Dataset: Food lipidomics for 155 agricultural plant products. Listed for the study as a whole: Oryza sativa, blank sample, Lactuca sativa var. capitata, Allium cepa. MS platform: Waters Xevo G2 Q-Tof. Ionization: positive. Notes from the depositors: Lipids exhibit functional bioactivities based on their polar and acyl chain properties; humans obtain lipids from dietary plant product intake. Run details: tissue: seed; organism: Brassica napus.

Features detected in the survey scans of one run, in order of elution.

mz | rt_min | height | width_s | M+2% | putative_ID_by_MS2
914.7771 | 6.95 | 3.5e3 | 11 | - |
392.2860 | 6.95 | 3.0e3 | 28 | - |
915.7684 | 6.95 | 2.0e3 | 3 | - |
1014.8668 | 6.95 | 2.1e3 | 7 | - |
170.1288 | 6.97 | 3.7e3 | 171 | - |
420.3174 | 6.97 | 2.1e3 | 88 | - |
427.3763 | 6.98 | 2.1e3 | 30 | - |
147.9315 | 6.99 | 2.5e3 | 173 | - |
190.9582 | 6.99 | 2.4e3 | 23 | - |
861.7335 | 7.01 | 2.6e3 | 5 | - |
860.7314 | 7.02 | 4.1e3 | 4 | - |
419.3133 | 7.03 | 6.9e3 | 137 | - |
1032.8713 | 7.03 | 1.9e3 | 5 | - |
862.6925 | 7.03 | 1.9e3 | 2 | - |
915.7804 | 7.03 | 2.0e3 | 8 | - |
1030.8590 | 7.04 | 2.1e3 | 6 | - |
698.6340 | 7.05 | 2.7e3 | 2 | - |
736.6431 | 7.05 | 5.6e3 | 3 | - |
1012.8396 | 7.07 | 2.5e3 | 2 | - |
737.6456 | 7.07 | 2.4e3 | 4 | - |
698.6448 | 7.07 | 2.5e3 | 7 | 14 |
696.6492 | 7.09 | 3.2e3 | 3 | - |
964.8386 | 7.09 | 2.1e3 | 4 | - |
864.7650 | 7.09 | 2.6e3 | 5 | 26 |
964.8518 | 7.09 | 2.0e3 | 5 | - |
906.2536 | 7.11 | 2.1e3 | 5 | - |
722.6627 | 7.12 | 1.3e4 | 8 | 51 | C45H88NO5+
574.5529 | 7.12 | 4.1e3 | 5 | 14 |
886.7446 | 7.13 | 2.0e4 | 6 | 19 | C55H100NO7+
960.8171 | 7.13 | 7.1e3 | 8 | - |
940.7909 | 7.13 | 4.1e3 | 8 | - |
890.7757 | 7.17 | 4.6e3 | 6 | 27 |
912.7607 | 7.18 | 1.3e4 | 6 | 29 |
917.7740 | 7.20 | 2.5e3 | 3 | - |
969.8321 | 7.20 | 2.0e3 | 5 | - |
986.8328 | 7.21 | 8.6e3 | 12 | - |
1043.8938 | 7.22 | 2.8e3 | 6 | - |
1060.8902 | 7.22 | 2.0e3 | 2 | - |
1042.8973 | 7.24 | 3.4e3 | 10 | - |
917.7952 | 7.24 | 2.8e3 | 6 | - |
1059.8960 | 7.24 | 2.4e3 | 9 | - |
936.8170 | 7.25 | 2.7e3 | 4 | 72 |
966.8097 | 7.26 | 6.8e3 | 6 | 67 |
1016.8816 | 7.26 | 4.9e3 | 6 | 24 |
969.8082 | 7.27 | 2.0e3 | 4 | - |
962.8341 | 7.27 | 1.0e4 | 4 | 30 |
391.2822 | 7.27 | 1.0e4 | 251 | - |
1012.8536 | 7.29 | 2.6e3 | 20 | - |
190.9570 | 7.29 | 2.0e3 | 95 | - |
990.8560 | 7.30 | 3.7e3 | 6 | - |
940.7863 | 7.30 | 3.0e3 | 7 | - |
864.7052 | 7.30 | 7.9e3 | 4 | - |
988.8489 | 7.32 | 1.2e4 | 5 | - |
938.7773 | 7.32 | 1.1e4 | 6 | - |
865.7153 | 7.32 | 3.7e3 | 2 | - |
944.8318 | 7.34 | 2.7e3 | 2 | - |
916.7924 | 7.35 | 7.3e3 | 6 | - |
399.3450 | 7.35 | 1.9e3 | 26 | - |
1042.8897 | 7.37 | 2.6e3 | 4 | - |
750.6261 | 7.37 | 5.2e3 | 4 | - |
919.8149 | 7.37 | 2.2e3 | 5 | - |
966.8609 | 7.37 | 2.0e3 | 2 | - |
862.7457 | 7.38 | 1.0e4 | 5 | 24 |
917.7961 | 7.38 | 4.3e3 | 6 | - |
768.6625 | 7.38 | 7.3e3 | 4 | 20 |
859.5318 | 7.38 | 3.1e3 | 4 | 15 |
171.1485 | 7.38 | 2.0e3 | 23 | - |
890.7263 | 7.39 | 9.7e3 | 4 | 16 |
857.5377 | 7.39 | 2.9e3 | 4 | - |
392.2865 | 7.39 | 2.1e3 | 5 | - |
1058.8889 | 7.41 | 4.2e3 | 8 | - |
942.8060 | 7.42 | 6.9e3 | 11 | - |
964.7863 | 7.42 | 2.3e3 | 5 | - |
888.7612 | 7.43 | 2.3e4 | 5 | - |
1060.9041 | 7.43 | 3.7e3 | 6 | 23 |
929.7906 | 7.44 | 2.5e3 | 5 | - |
968.7945 | 7.44 | 2.0e3 | 4 | - |
576.5720 | 7.45 | 3.5e3 | 3 | - |
969.8307 | 7.46 | 3.4e3 | 3 | - |
419.3154 | 7.47 | 5.9e3 | 4 | - |
914.7749 | 7.50 | 1.4e4 | 7 | 23 |
970.8354 | 7.50 | 8.8e3 | 7 | 19 |
920.7859 | 7.51 | 3.0e3 | 4 | - |
968.8204 | 7.52 | 1.0e4 | 8 | - |
1018.8952 | 7.52 | 4.4e3 | 5 | - |
960.8189 | 7.52 | 2.4e3 | 10 | - |
692.5962 | 7.52 | 2.2e3 | 9 | - |
392.2896 | 7.52 | 2.2e3 | 4 | - |
427.3763 | 7.52 | 2.1e3 | 56 | - |
918.8043 | 7.55 | 8.8e3 | 7 | - |
840.7032 | 7.55 | 6.3e3 | 7 | 20 |
988.8466 | 7.55 | 3.6e3 | 9 | - |
755.6503 | 7.55 | 3.2e3 | 9 | - |
750.6919 | 7.56 | 3.0e4 | 7 | 18 | DG 44:2, C47H88O5 [M+NH4]+
1014.8605 | 7.56 | 1.5e4 | 8 | - |
986.8332 | 7.56 | 3.4e3 | 6 | - |
996.8426 | 7.56 | 2.4e3 | 7 | - |
715.6594 | 7.56 | 2.4e3 | 7 | - |
981.2769 | 7.56 | 2.0e3 | 9 | 60 |
940.7893 | 7.59 | 2.2e4 | 5 | - |
